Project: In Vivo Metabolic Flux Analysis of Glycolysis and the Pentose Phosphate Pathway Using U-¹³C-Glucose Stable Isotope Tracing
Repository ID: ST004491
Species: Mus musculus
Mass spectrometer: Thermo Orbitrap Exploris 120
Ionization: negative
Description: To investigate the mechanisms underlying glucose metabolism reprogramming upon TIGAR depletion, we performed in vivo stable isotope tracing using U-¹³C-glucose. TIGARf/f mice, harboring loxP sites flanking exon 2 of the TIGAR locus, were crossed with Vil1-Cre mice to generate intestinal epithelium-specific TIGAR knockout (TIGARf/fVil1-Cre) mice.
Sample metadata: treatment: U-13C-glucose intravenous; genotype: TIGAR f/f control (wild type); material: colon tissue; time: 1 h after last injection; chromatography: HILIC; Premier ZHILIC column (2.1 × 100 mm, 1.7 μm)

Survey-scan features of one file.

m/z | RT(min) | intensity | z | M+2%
82.4525 | 6.25 | 1.8e5 | - | -
88.0404 | 6.25 | 1.8e5 | - | -
862.0278 | 6.25 | 1.8e5 | 1 | -
620.0201 | 6.25 | 1.6e6 | 1 | 7
395.0878 | 6.25 | 6.2e5 | - | -
184.9857 | 6.26 | 7.7e5 | - | -
168.9894 | 6.26 | 3.2e5 | - | -
173.0092 | 6.26 | 1.2e6 | - | -
165.0405 | 6.27 | 8.5e5 | - | -
520.9174 | 6.27 | 8.8e5 | 1 | 12
580.9293 | 6.27 | 2.4e5 | - | -
602.9071 | 6.27 | 1.8e5 | 1 | 18
337.0405 | 6.27 | 1.7e5 | - | -
542.9280 | 6.28 | 1.5e6 | 1 | 4
96.9601 | 6.28 | 1.0e6 | - | -
564.9518 | 6.28 | 8.8e5 | - | -
284.9109 | 6.28 | 5.6e5 | - | -
493.9459 | 6.28 | 5.1e5 | - | -
524.9174 | 6.28 | 2.9e5 | - | -
251.9617 | 6.28 | 2.7e5 | - | -
486.9747 | 6.28 | 2.2e5 | - | -
501.9346 | 6.28 | 2.1e5 | - | -
381.0482 | 6.28 | 5.6e5 | 1 | -
274.8722 | 6.28 | 3.5e5 | - | -
111.0200 | 6.28 | 2.6e5 | - | -
966.9292 | 6.28 | 2.3e5 | 1 | -
526.9252 | 6.28 | 4.6e5 | - | -
313.0041 | 6.28 | 2.5e5 | - | -
216.8538 | 6.28 | 2.3e5 | - | -
542.8996 | 6.29 | 3.3e5 | - | -
323.0287 | 6.29 | 2.5e5 | - | -
565.9542 | 6.29 | 2.1e5 | - | -
196.8949 | 6.29 | 1.1e6 | - | -
184.9547 | 6.29 | 3.6e5 | - | -
179.0561 | 6.30 | 3.1e5 | - | -
836.9727 | 6.30 | 2.2e5 | 1 | -
295.9971 | 6.30 | 1.7e5 | - | -
113.0155 | 6.30 | 6.0e5 | - | -
372.9707 | 6.30 | 2.6e5 | - | -
140.9649 | 6.30 | 2.5e5 | - | -
191.0237 | 6.31 | 3.5e5 | - | -
428.9675 | 6.31 | 1.9e5 | 2 | -
191.0266 | 6.31 | 1.7e5 | - | -
112.0121 | 6.31 | 1.6e6 | - | -
294.9934 | 6.31 | 9.2e5 | - | -
165.0405 | 6.31 | 8.1e5 | - | -
112.0517 | 6.31 | 6.7e5 | 1 | -
538.9975 | 6.31 | 3.4e5 | 1 | -
530.9070 | 6.31 | 2.1e5 | 1 | -
450.9720 | 6.32 | 1.1e6 | 1 | -
744.9725 | 6.32 | 4.5e5 | - | -
178.8842 | 6.32 | 4.0e5 | - | -
750.9810 | 6.32 | 2.3e5 | - | -
450.9354 | 6.32 | 2.1e5 | - | -
394.9606 | 6.32 | 1.8e5 | - | -
728.9985 | 6.32 | 9.2e5 | 1 | -
273.0381 | 6.32 | 4.6e5 | - | -
430.9817 | 6.32 | 3.5e5 | - | -
412.9712 | 6.32 | 2.9e5 | - | -
472.9634 | 6.32 | 2.3e5 | - | -
78.5578 | 6.32 | 2.1e5 | - | -
766.9545 | 6.32 | 1.8e5 | - | -
494.9453 | 6.32 | 1.8e5 | - | -
191.0142 | 6.32 | 1.7e5 | - | -
434.9949 | 6.32 | 1.7e5 | - | -
87.0087 | 6.32 | 1.1e6 | - | -
390.9603 | 6.32 | 1.1e6 | 1 | 8
520.9868 | 6.32 | 5.0e5 | 1 | -
134.0472 | 6.32 | 4.2e5 | - | -
148.9645 | 6.32 | 3.4e5 | - | -
627.0133 | 6.32 | 3.3e5 | 1 | 27
325.5196 | 6.33 | 1.2e6 | 2 | -
456.9895 | 6.33 | 2.6e5 | - | -
640.1399 | 6.33 | 2.4e5 | 1 | -
72.4500 | 6.33 | 2.2e5 | - | -
96.9696 | 6.33 | 9.2e5 | - | -
272.0888 | 6.33 | 3.3e5 | 1 | -
336.0507 | 6.33 | 3.3e5 | 1 | -
372.9269 | 6.33 | 3.2e5 | 1 | 24
690.0027 | 6.33 | 3.0e5 | 1 | -
173.0092 | 6.34 | 1.5e6 | - | -
194.0298 | 6.34 | 5.8e5 | - | -
273.0017 | 6.34 | 5.8e5 | 1 | 27
169.9852 | 6.34 | 5.1e5 | - | -
269.9105 | 6.34 | 4.2e5 | - | -
344.8776 | 6.34 | 2.7e5 | 1 | -
276.0118 | 6.34 | 2.0e5 | - | -
194.9005 | 6.34 | 1.8e5 | - | -
266.9004 | 6.34 | 1.4e6 | 1 | 5
156.9364 | 6.34 | 8.6e5 | - | -
178.8843 | 6.34 | 7.7e5 | - | -
674.0285 | 6.34 | 6.9e5 | 1 | 6
148.9645 | 6.34 | 5.9e5 | 1 | -
197.8950 | 6.34 | 4.4e5 | 1 | -
229.9519 | 6.34 | 3.2e5 | - | -
796.0288 | 6.34 | 2.1e5 | 1 | -
267.9000 | 6.34 | 2.1e5 | - | -
248.8898 | 6.34 | 1.8e5 | - | -
226.9419 | 6.35 | 1.3e6 | 1 | 5
293.9971 | 6.35 | 2.4e5 | - | -
